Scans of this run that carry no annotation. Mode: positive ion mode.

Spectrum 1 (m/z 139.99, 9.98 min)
82.066;6
97.076;8
98.072;100
99.056;31
99.092;4
116.972;34
122.072;44
123.055;8
123.092;12

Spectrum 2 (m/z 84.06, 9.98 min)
84.045;85
84.056;100
84.064;48
84.081;14

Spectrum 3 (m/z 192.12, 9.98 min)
77.912;8
98.072;7
109.077;34
110.072;64
111.079;44
112.087;33
124.088;13
134.072;16
136.088;12
138.101;8
149.082;38
150.103;35
151.098;100
152.105;16
175.098;43

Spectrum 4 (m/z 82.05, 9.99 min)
81.045;40
82.049;59
82.053;100
82.066;82

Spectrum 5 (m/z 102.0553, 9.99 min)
84.053;100
84.081;28
85.072;28
85.085;34
85.976;23
88.909;22

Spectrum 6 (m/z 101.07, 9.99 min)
83.050;32
84.069;15
84.081;24
86.084;2
89.003;3
101.071;100

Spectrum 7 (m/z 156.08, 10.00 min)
98.048;26
110.072;100
114.067;8
139.074;26

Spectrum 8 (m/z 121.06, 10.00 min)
81.045;100
91.055;6
93.070;25
121.064;76

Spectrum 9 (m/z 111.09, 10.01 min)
79.000;1
84.081;1
88.005;27
94.066;4
96.056;1
96.069;1
97.010;8
111.092;100

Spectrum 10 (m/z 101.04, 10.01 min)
83.050;100
84.069;61
84.082;72
85.053;6
86.085;5
89.003;10
98.008;12

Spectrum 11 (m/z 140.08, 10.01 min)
82.066;7
97.077;10
98.072;100
99.056;34
99.092;7
111.092;4
112.087;4
116.972;35
122.072;42
123.055;6
123.092;15
140.082;58

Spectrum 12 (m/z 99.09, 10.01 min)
81.070;19
82.066;100
88.005;15
97.010;7
99.092;30

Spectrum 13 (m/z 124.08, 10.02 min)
81.045;8
82.053;56
83.050;15
83.056;100
83.061;29
97.077;18
107.061;18

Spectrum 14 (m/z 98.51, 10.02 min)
81.046;10
81.070;20
82.066;100
87.005;8

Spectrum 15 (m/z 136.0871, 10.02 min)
83.061;4
95.061;44
96.069;20
107.061;4
109.076;29
119.061;6
136.087;100

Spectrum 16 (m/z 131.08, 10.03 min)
85.077;96
88.005;100
97.010;27
98.048;18
115.965;20

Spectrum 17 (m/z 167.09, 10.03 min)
109.076;5
125.082;100
150.103;13
167.093;21

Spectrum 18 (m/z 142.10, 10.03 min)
81.045;4
84.081;7
99.056;4
100.051;100
100.087;19
101.072;5
109.040;4
113.964;13
118.968;14
125.108;9
142.097;6

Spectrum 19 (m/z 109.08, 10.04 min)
79.055;4
80.050;2
81.034;6
81.045;2
81.070;9
82.066;14
86.007;1
86.057;1
92.050;4
109.076;100

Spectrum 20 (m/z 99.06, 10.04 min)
81.071;14
82.066;100
88.005;15
97.010;6

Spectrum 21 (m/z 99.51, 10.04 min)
81.071;22
82.066;100
85.040;29
88.005;55
97.010;22

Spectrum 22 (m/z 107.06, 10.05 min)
79.055;100
80.050;11
91.055;30
105.070;13
107.061;69

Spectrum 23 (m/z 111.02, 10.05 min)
79.000;7
88.005;100
94.066;14
96.056;6
96.069;6
97.010;30

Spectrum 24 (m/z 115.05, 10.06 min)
79.055;4
82.053;100
97.040;5
97.065;55
97.076;18
98.061;12
98.097;5
115.051;50

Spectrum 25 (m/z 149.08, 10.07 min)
81.045;7
83.061;3
85.040;3
93.034;3
93.071;3
107.061;10
108.056;17
108.068;21
121.029;42
121.039;6
121.101;7
122.071;55
131.049;3
132.056;3
140.082;15
149.082;100

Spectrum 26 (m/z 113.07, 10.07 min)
83.061;100
85.077;5
90.001;10
95.050;9
95.061;9
95.086;18
96.081;78
99.006;4
113.071;23

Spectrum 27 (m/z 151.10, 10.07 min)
83.061;6
84.056;7
107.086;11
109.065;4
109.076;8
109.102;3
110.072;46
111.080;69
123.080;4
124.087;15
134.071;9
151.098;100

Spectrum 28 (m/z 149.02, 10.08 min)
81.045;5
83.061;1
85.040;1
93.034;1
93.070;3
95.061;1
107.061;4
108.056;6
108.069;6
109.064;1
121.029;13
121.040;2
121.102;1
122.072;20
131.049;2
140.082;4
149.023;100

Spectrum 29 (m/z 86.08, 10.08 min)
85.077;30
86.037;9
86.044;41
86.061;41
86.074;14
86.080;67
86.085;100
86.097;13

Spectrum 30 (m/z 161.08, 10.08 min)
79.030;33
93.045;38
96.045;6
119.061;11
120.056;100
121.064;24
134.071;19
161.082;99

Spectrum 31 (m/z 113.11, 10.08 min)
83.061;100
85.077;5
90.001;7
95.050;13
95.061;8
95.086;18
96.081;78
113.108;45

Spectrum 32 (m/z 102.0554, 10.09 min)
84.053;100
84.081;86
85.084;68
88.104;71
102.055;99

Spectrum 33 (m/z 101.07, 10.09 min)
83.050;27
84.069;19
84.081;25
86.043;3
86.085;3
89.003;4
101.071;100

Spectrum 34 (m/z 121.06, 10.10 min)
81.045;100
91.055;8
93.070;25
121.064;84

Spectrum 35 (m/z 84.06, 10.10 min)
82.068;1
84.056;100

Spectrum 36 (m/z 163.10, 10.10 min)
81.045;24
82.053;10
83.061;2
89.060;3
95.061;11
96.069;2
97.076;5
98.072;2
105.034;3
105.071;2
107.061;2
110.072;3
121.065;3
121.076;3
122.072;40
123.079;23
135.080;3
136.087;15
140.082;3
145.065;3
146.071;10
163.098;100

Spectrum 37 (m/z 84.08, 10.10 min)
83.061;1
84.045;100
84.056;94
84.064;47
84.081;17

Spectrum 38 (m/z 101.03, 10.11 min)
83.050;100
84.045;6
84.069;62
84.081;72
86.043;8
86.084;7
90.002;7
98.008;12

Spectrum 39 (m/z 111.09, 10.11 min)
78.999;2
88.005;33
94.066;4
97.010;11
111.092;100

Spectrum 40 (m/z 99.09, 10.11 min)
81.070;15
82.066;100
88.005;16
97.010;8
99.092;29

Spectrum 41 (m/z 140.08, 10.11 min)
82.066;6
97.076;11
98.072;100
99.056;34
99.092;9
111.092;5
116.972;37
122.071;48
123.056;7
123.092;18
140.082;68

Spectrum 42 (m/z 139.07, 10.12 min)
83.050;13
93.071;9
97.064;14
97.077;26
98.048;100
98.072;16
98.962;6
112.051;4
112.087;9
115.964;20
116.972;70
121.029;31
121.101;13
122.072;27
122.079;7

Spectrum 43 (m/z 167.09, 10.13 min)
109.076;5
125.082;100
150.103;10
167.093;20

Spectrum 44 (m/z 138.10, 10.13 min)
80.050;8
81.045;5
82.066;5
83.061;9
84.056;4
94.066;5
95.061;14
96.056;12
96.082;2
97.040;5
97.077;38
98.085;2
109.076;2
110.071;2
111.092;10
121.076;35
138.103;100

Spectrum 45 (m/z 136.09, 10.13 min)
81.045;2
83.061;5
93.045;2
95.061;44
96.069;24
107.061;3
109.076;32
119.061;9
136.087;100

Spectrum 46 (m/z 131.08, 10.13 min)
78.999;5
85.077;88
88.005;100
89.941;13
97.010;33
98.048;26
115.964;23

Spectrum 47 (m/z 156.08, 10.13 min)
97.077;5
98.048;33
110.072;100
114.067;12
139.074;36
156.078;5

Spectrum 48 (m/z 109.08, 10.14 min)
79.055;2
81.034;8
81.071;4
82.066;14
87.905;1
92.050;4
109.076;100

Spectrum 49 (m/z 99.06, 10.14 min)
79.055;4
81.071;18
82.066;100
88.005;16
97.010;7

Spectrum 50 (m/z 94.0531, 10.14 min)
93.045;6
94.042;15
94.053;14
94.066;100

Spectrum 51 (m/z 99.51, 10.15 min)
79.055;5
81.071;23
82.066;100
85.040;34
88.005;51
97.010;22

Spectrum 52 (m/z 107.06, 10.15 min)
79.055;100
80.050;20
91.055;31
105.070;12
107.061;75

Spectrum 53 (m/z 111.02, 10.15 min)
79.000;5
83.061;5
88.005;100
94.066;12
96.056;8
96.069;4
97.010;34

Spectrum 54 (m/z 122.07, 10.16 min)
81.045;25
82.053;20
95.061;18
105.045;4
122.072;100

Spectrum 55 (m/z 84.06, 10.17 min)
83.061;1
84.045;94
84.056;100
84.064;49
84.081;13

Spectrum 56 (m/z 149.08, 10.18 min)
81.045;9
93.071;3
95.061;4
107.061;13
108.056;16
108.069;18
109.064;3
121.029;41
121.101;7
122.072;60
131.049;7
132.055;3
140.082;16
149.082;100

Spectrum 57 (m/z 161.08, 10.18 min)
79.030;25
93.045;38
95.061;9
96.045;7
111.055;7
117.070;4
119.061;7
120.056;84
121.064;26
133.065;4
134.071;20
161.082;100

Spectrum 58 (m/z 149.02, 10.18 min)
81.045;4
83.061;1
85.040;1
93.070;2
107.061;4
108.056;4
108.068;6
121.029;12
121.039;2
121.102;2
122.071;20
131.049;2
132.056;2
140.082;5
149.023;100

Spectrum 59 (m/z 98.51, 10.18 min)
79.055;4
81.045;11
81.070;25
82.066;100
87.005;8

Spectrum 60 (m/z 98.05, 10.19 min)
77.999;5
81.045;68
81.053;12
82.053;3
83.057;4
87.005;19
98.048;100

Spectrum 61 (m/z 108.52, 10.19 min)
79.055;27
80.050;20
80.058;21
81.034;82
81.045;18
81.070;100
82.066;76
86.007;22
92.050;50

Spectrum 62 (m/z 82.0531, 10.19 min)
81.045;38
82.049;45
82.053;100
82.066;70

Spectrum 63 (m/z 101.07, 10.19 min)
77.968;2
83.050;38
84.069;20
84.082;18
86.044;2
86.085;3
89.003;4
99.007;2
101.071;100

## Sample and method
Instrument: Q Exactive
Method: Q Exactive
Dose: 1 nM
Run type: standard
Material: mixture of 137 standard compounds
Project: 137 Standarts QE No Background
Keywords: Calibration Curve, 137 Standards
